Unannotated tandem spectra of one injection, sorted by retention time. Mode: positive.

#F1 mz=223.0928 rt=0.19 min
108.963, int 23
126.973, int 42
128.970, int 13
144.983, int 47
145.985, int 20
154.967, int 21
162.993, int 100
163.994, int 21
164.991, int 23
172.975, int 13
182.962, int 15
190.988, int 40
200.972, int 27
218.982, int 33

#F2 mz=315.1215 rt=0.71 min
86.097, int 11
105.034, int 22
110.071, int 5
116.068, int 4
120.081, int 4
130.084, int 4
141.102, int 9
149.060, int 100
150.063, int 12
155.116, int 4
173.129, int 3
201.122, int 5
213.122, int 6

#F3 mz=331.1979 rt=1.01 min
86.098, int 8
105.034, int 31
106.038, int 3
127.087, int 3
141.100, int 3
149.059, int 100
150.064, int 10
151.065, int 3
152.069, int 3
159.094, int 2
160.076, int 3
186.121, int 3
195.084, int 3
316.133, int 2

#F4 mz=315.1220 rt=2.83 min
86.097, int 12
105.034, int 52
109.104, int 3
112.113, int 4
119.050, int 3
123.041, int 4
123.080, int 4
149.059, int 100
150.062, int 8
151.069, int 3
167.049, int 4
175.073, int 14
236.061, int 4
299.133, int 3

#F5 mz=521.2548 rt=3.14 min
86.098, int 8
120.080, int 8
200.137, int 11
213.123, int 6
214.121, int 5
229.155, int 6
240.136, int 6
262.127, int 4
295.118, int 5
337.109, int 18
341.163, int 5
385.122, int 5
521.258, int 100

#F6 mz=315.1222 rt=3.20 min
86.101, int 9
93.067, int 3
105.033, int 25
111.081, int 3
120.081, int 54
130.067, int 4
132.081, int 4
144.081, int 3
149.059, int 100
150.061, int 12
159.089, int 9
166.085, int 7
170.061, int 4
225.125, int 4

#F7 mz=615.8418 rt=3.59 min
70.068, int 18
120.079, int 20
131.083, int 30
157.096, int 15
159.077, int 41
171.114, int 16
181.095, int 16
226.153, int 48
229.156, int 100
268.131, int 17
303.085, int 51
304.088, int 28
305.093, int 24
493.287, int 17

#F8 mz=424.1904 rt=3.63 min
120.081, int 3
124.078, int 9
134.097, int 3
179.090, int 3
180.101, int 100
181.103, int 13
195.084, int 7
251.087, int 3
299.104, int 4
303.102, int 3
303.172, int 13

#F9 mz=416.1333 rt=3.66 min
86.098, int 13
177.053, int 12
179.033, int 11
180.103, int 9
203.032, int 19
205.047, int 11
220.059, int 35
222.070, int 11
231.028, int 10
249.040, int 12
266.064, int 100
267.070, int 17
391.192, int 11
416.133, int 18

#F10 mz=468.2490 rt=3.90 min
110.072, int 4
124.082, int 2
156.076, int 7
271.143, int 2
285.158, int 18
286.160, int 6
343.166, int 20
344.173, int 100
345.175, int 22
346.178, int 3
466.288, int 6
468.248, int 10

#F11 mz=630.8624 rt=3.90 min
87.045, int 27
89.061, int 76
133.085, int 100
155.069, int 25
177.111, int 30
287.145, int 23
311.082, int 44
323.147, int 41
333.060, int 48
349.183, int 29
393.206, int 28
437.234, int 30
481.262, int 29
525.290, int 22

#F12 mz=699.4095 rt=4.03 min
87.046, int 23
89.061, int 72
131.071, int 9
133.085, int 100
134.089, int 11
137.059, int 9
155.069, int 10
177.113, int 26
287.147, int 14
450.170, int 46
451.170, int 19
481.261, int 10
525.291, int 10
573.235, int 18

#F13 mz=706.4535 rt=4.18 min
86.097, int 1
89.062, int 2
123.080, int 1
133.086, int 2
180.101, int 2
181.082, int 1
195.084, int 2
277.116, int 3
301.164, int 1
303.167, int 1
345.146, int 1
357.136, int 1
613.302, int 1
706.454, int 100

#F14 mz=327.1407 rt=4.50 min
95.086, int 8
123.042, int 9
123.080, int 9
268.072, int 28
271.060, int 11
283.061, int 24
285.077, int 24
295.064, int 23
296.065, int 18
297.070, int 11
299.052, int 100
300.057, int 10
313.070, int 33
314.076, int 21

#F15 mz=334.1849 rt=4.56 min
101.061, int 3
105.035, int 18
119.085, int 4
123.080, int 6
125.063, int 3
125.086, int 3
137.093, int 3
149.059, int 100
150.062, int 18
180.100, int 4
271.054, int 3
302.163, int 4

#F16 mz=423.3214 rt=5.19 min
145.099, int 4
157.097, int 5
159.116, int 7
243.174, int 4
245.153, int 5
257.190, int 6
299.140, int 4
335.237, int 17
353.247, int 32
354.253, int 8
355.263, int 15
371.257, int 100
372.262, int 16
373.269, int 5

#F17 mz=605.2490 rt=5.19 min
137.057, int 14
180.103, int 17
195.088, int 34
197.079, int 9
301.154, int 25
302.160, int 8
303.168, int 9
315.087, int 12
329.086, int 16
330.095, int 15
479.156, int 9
480.168, int 100
481.164, int 32
603.233, int 7

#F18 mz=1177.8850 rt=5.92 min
339.267, int 3
357.278, int 100
358.281, int 26
359.285, int 3
375.289, int 11
376.292, int 3
785.593, int 2

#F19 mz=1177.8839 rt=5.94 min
339.268, int 3
357.278, int 100
358.281, int 25
359.285, int 3
375.289, int 10
376.292, int 3

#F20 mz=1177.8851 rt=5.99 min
339.267, int 5
357.278, int 100
358.281, int 25
359.284, int 3
375.289, int 19
376.292, int 5
767.583, int 3
785.594, int 13
786.597, int 7

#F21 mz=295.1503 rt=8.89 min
60.049, int 33
91.055, int 62
98.985, int 37
123.041, int 48
123.080, int 100
125.095, int 31
137.095, int 54
145.099, int 35
161.094, int 40
179.066, int 67
237.113, int 56
293.137, int 68
293.170, int 44
295.147, int 44

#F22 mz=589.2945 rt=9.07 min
123.042, int 24
137.058, int 14
181.082, int 15
195.095, int 12
197.077, int 14
237.109, int 10
255.119, int 7
267.120, int 8
271.117, int 7
299.138, int 9
301.154, int 100
302.158, int 20
329.158, int 9
587.458, int 11

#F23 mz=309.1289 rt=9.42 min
113.059, int 34
121.062, int 49
123.042, int 37
123.081, int 58
125.060, int 37
139.073, int 54
158.160, int 34
158.958, int 35
179.066, int 41
181.084, int 36
207.098, int 58
307.150, int 100
307.188, int 38
309.131, int 60

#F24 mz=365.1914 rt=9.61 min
102.092, int 10
121.062, int 10
123.043, int 15
123.081, int 12
163.073, int 11
179.067, int 11
191.066, int 10
193.080, int 11
199.960, int 10
237.108, int 12
284.294, int 100
285.294, int 21
363.179, int 14
365.193, int 14

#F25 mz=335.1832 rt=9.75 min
97.066, int 52
109.100, int 58
111.078, int 40
121.105, int 54
123.078, int 58
135.118, int 36
165.091, int 36
193.082, int 44
223.090, int 39
249.144, int 38
277.136, int 70
279.159, int 36
333.213, int 47
335.182, int 100

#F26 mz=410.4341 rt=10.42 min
109.102, int 15
121.100, int 12
123.039, int 22
123.082, int 14
123.117, int 14
151.077, int 14
193.083, int 12
209.080, int 22
223.091, int 21
228.232, int 22
229.233, int 12
237.109, int 16
351.172, int 12
410.434, int 100

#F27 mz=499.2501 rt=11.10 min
121.063, int 25
123.041, int 100
137.057, int 35
179.105, int 27
181.082, int 54
183.062, int 28
193.084, int 27
195.096, int 50
197.077, int 24
237.108, int 35
253.138, int 24
255.119, int 46
295.150, int 35
499.255, int 30

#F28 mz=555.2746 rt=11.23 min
123.042, int 100
137.058, int 61
179.067, int 31
179.102, int 29
181.083, int 73
195.094, int 38
197.077, int 31
209.078, int 40
237.109, int 59
251.125, int 31
253.104, int 35
255.118, int 39
295.152, int 30
311.144, int 35

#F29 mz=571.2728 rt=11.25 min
121.062, int 25
123.042, int 100
137.057, int 34
181.083, int 42
195.095, int 27
197.075, int 35
209.078, int 28
223.093, int 29
237.108, int 26
253.102, int 22
255.122, int 26
267.117, int 29
311.146, int 33
329.154, int 31

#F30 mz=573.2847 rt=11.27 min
123.041, int 100
137.056, int 67
181.082, int 84
193.080, int 29
195.097, int 44
197.077, int 50
209.076, int 37
211.094, int 26
237.107, int 50
251.128, int 25
255.118, int 59
295.152, int 33
313.160, int 37
329.153, int 39

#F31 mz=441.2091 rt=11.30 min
121.062, int 32
123.041, int 100
137.057, int 32
181.082, int 44
183.061, int 27
197.079, int 32
209.077, int 31
223.092, int 28
237.107, int 70
237.142, int 30
251.123, int 26
255.118, int 38
267.120, int 27
439.225, int 30

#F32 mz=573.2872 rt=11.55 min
123.041, int 100
137.056, int 66
181.083, int 61
195.097, int 51
197.080, int 43
209.077, int 32
237.107, int 44
253.139, int 26
255.118, int 49
311.142, int 26
313.159, int 30
329.155, int 51
571.497, int 27
573.289, int 29

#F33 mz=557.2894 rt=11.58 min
121.062, int 29
123.041, int 100
137.056, int 41
179.069, int 23
181.082, int 53
195.097, int 54
197.076, int 35
209.077, int 30
223.092, int 34
237.107, int 37
251.124, int 22
255.115, int 34
267.117, int 27
295.148, int 26

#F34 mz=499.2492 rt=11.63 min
121.062, int 27
123.042, int 100
137.057, int 59
179.067, int 28
179.102, int 41
181.084, int 79
183.063, int 31
195.097, int 60
197.080, int 36
209.077, int 27
223.094, int 54
237.109, int 57
255.119, int 51
295.150, int 30

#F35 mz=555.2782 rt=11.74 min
123.041, int 100
137.056, int 29
165.052, int 24
179.068, int 23
181.082, int 55
193.083, int 22
195.097, int 54
197.077, int 33
209.077, int 33
223.092, int 26
237.107, int 22
253.102, int 24
255.119, int 34
295.149, int 30

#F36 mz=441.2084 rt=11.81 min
74.098, int 26
121.063, int 22
123.042, int 100
137.057, int 41
179.068, int 31
181.084, int 53
193.080, int 31
197.076, int 23
209.075, int 37
223.093, int 36
237.109, int 44
251.126, int 36
255.119, int 31
439.234, int 22

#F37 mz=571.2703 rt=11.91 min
123.042, int 100
137.057, int 56
181.082, int 55
195.097, int 34
197.077, int 35
209.076, int 34
237.108, int 36
251.123, int 32
253.104, int 23
253.138, int 29
255.117, int 26
267.117, int 25
295.149, int 25
329.157, int 28

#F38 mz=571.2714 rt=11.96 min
121.062, int 26
123.041, int 100
137.056, int 75
181.082, int 76
193.082, int 37
195.097, int 48
197.076, int 34
209.077, int 32
223.093, int 29
237.108, int 47
253.105, int 30
255.119, int 45
295.149, int 32
329.157, int 34

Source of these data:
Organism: Homo sapiens
Acquired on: maXis
Preparation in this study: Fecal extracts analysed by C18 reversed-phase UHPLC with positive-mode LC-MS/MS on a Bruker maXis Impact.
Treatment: baseline before ketone supplementation
Method: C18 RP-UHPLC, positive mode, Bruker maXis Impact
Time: baseline
Material: feces
Study: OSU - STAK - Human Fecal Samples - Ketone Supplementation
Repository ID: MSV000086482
